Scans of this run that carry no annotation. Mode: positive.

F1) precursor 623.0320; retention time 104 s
269.9216   43; 289.9308   53; 290.9164   48; 331.9444   105; 351.9497   56; 393.9650   170; 413.9707   109; 415.9649   121; 455.9838   152; 475.9887   193; 477.9846   314; 540.0037   947; 541.0059   112; 558.0134   312; 623.0313   1000

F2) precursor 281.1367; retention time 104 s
84.0512   21; 86.0674   38; 93.0419   15; 96.0385   12; 105.0430   13; 110.0436   27; 123.0441   13; 129.0770   25; 130.0400   17; 131.0332   20; 136.0611   13; 137.0468   13; 139.0592   15; 145.0535   16; 147.0692   1000; 148.0714   110; 149.0738   12; 150.0687   15; 158.0390   16; 159.0757   18; 161.0878   15; 165.0438   17; 165.0773   17; 166.0656   17; 171.0246   13; 172.0559   13; 175.0539   13; 175.1010   14; 176.1725   15; 177.0293   13; 178.0635   13; 179.0993   21; 180.0681   16; 197.0429   12; 249.0624   14; 281.1361   617

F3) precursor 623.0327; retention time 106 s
289.9304   49; 329.9468   41; 331.9440   98; 351.9525   78; 393.9629   173; 395.9616   44; 413.9709   130; 415.9659   129; 455.9835   171; 457.9774   44; 475.9895   177; 477.9853   382; 478.9865   52; 540.0043   856; 541.0064   115; 558.0165   258; 559.0226   40; 623.0319   1000

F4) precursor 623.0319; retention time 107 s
289.9319   44; 331.9438   73; 351.9518   67; 393.9646   169; 395.9610   43; 413.9701   127; 415.9645   111; 455.9844   144; 457.9774   48; 475.9894   196; 477.9851   317; 540.0035   863; 541.0040   84; 558.0154   287; 623.0314   1000

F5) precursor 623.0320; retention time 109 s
269.9237   43; 289.9294   56; 331.9427   92; 351.9531   72; 353.9465   46; 373.9583   40; 393.9639   150; 413.9724   119; 415.9664   107; 455.9810   141; 457.9771   66; 475.9909   171; 477.9863   294; 540.0027   892; 541.0062   90; 558.0148   268; 623.0310   1000

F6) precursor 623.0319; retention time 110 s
125.9666   49; 289.9291   56; 290.9154   48; 331.9424   125; 351.9511   69; 353.9475   47; 373.9545   42; 391.9676   43; 393.9636   246; 395.9579   43; 413.9708   140; 415.9665   130; 455.9830   184; 457.9796   94; 475.9905   230; 477.9849   348; 540.0042   1000; 541.0059   84; 558.0155   282; 623.0320   991

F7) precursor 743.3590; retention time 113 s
105.0442   76; 173.1084   274; 201.1058   224; 202.1069   68; 219.1161   1000; 220.1202   143; 243.1224   65; 284.1505   90; 299.1490   53; 302.1601   233; 303.1615   43; 318.1912   67; 320.1706   44; 327.1441   122; 341.0491   49; 363.1632   78; 401.2293   69; 419.2435   437; 420.2469   184; 576.5300   42; 622.0297   247; 623.0495   54

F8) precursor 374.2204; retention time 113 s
84.0505   545; 86.0656   105; 102.0284   76; 122.0452   65; 125.0429   60; 125.0978   64; 126.0662   1000; 130.0621   61; 140.0057   58; 150.0685   66; 152.0861   58; 154.0647   63; 155.0948   90; 156.0567   249; 165.0789   111; 183.0706   74; 185.0878   70; 189.1080   61; 213.0610   117; 215.1212   71; 226.0391   62; 241.0601   159; 243.1460   65; 255.0660   63; 257.1530   65; 269.1135   60; 282.2030   242; 310.2081   84; 312.1582   91; 313.1181   63; 326.1545   97; 328.2119   143; 340.1850   58; 359.1620   65; 372.1621   111; 374.2166   145

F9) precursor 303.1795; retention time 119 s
81.0381   44; 84.0507   109; 86.0614   45; 98.0682   693; 99.0732   55; 100.0509   57; 110.0411   73; 112.0535   45; 112.0857   93; 114.0603   42; 116.0415   56; 119.0299   52; 123.0572   126; 127.0614   44; 130.0461   71; 132.0557   55; 132.0779   57; 142.0634   49; 144.0784   1000; 146.0372   66; 151.0539   89; 153.0490   51; 158.0954   286; 169.0464   86; 170.1180   49; 183.0313   47; 186.0820   76; 188.0543   98; 194.0769   47; 198.0761   56; 203.0604   47; 204.1053   44; 221.0617   64; 237.1051   51; 249.0674   89; 257.1732   56

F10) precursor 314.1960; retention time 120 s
84.0510   310; 86.0653   145; 96.0528   192; 98.0678   365; 126.0666   382; 128.0462   114; 132.0540   88; 138.0677   138; 142.0612   515; 153.0781   156; 157.1095   92; 182.0762   258; 196.0944   169; 199.1058   125; 201.1049   1000; 208.0641   141; 208.0936   94; 209.0693   88; 210.0748   798; 211.0771   178; 212.0881   91; 212.1214   112; 214.0945   111; 224.0909   572; 226.0699   155; 227.0999   367; 237.0631   135; 238.0697   293; 239.0742   117; 252.0873   244; 253.0876   103; 255.1026   147; 268.0826   128; 270.1000   196; 280.0872   160; 298.0963   95

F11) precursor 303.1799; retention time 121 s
70.0313   78; 84.0526   172; 86.0671   158; 98.0690   564; 107.0322   60; 108.0561   65; 110.0427   59; 112.0613   75; 126.0670   72; 130.0401   58; 130.0625   62; 142.0638   147; 143.0648   65; 144.0566   81; 144.0780   1000; 146.0347   129; 149.0725   55; 152.0544   67; 158.0930   83; 160.0797   55; 166.0708   59; 170.0346   78; 171.0758   55; 176.0636   57; 184.0700   73; 185.0464   56; 186.0797   59; 188.0523   157; 191.0710   76; 199.0681   91; 203.0501   79; 204.1041   77; 225.0879   59; 249.0614   58; 260.1020   66

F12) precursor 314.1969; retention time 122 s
84.0499   589; 86.0672   230; 96.0527   123; 98.0680   207; 126.0665   386; 128.0445   166; 138.0681   250; 142.0632   426; 153.0803   198; 155.0959   195; 182.0765   278; 196.0931   108; 199.1027   146; 200.0891   129; 201.1048   885; 210.0744   1000; 211.0780   156; 212.0860   151; 224.0900   450; 225.0935   139; 226.0708   291; 226.1012   140; 227.0700   146; 227.1021   190; 228.0981   132; 237.0660   129; 238.0699   291; 240.0822   104; 242.0942   129; 252.0878   303; 253.0892   111; 255.0991   170; 268.0807   118; 269.1154   138; 270.1027   110; 280.0857   133

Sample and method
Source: Amycolatopsis sp. AA4
MS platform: impact HD
Preparation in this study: Culture on ISP2 agar 4 days, extracted with 50% MeOH/water, freeze-dried and resuspended; UltiMate 3000 UPLC, Kinetex 1.7 um C18 column, Bruker Maxis Impact Q-TOF, ESI positive.
Medium: ISP2 agar
Extract: 50% methanol in water
Time: 4 days
Genome: CP024894
Strain: AA4
Method: C18 reversed phase, positive ESI, Q-TOF (impact HD)
Data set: Amycolatopsis sp AA4 - small dataset
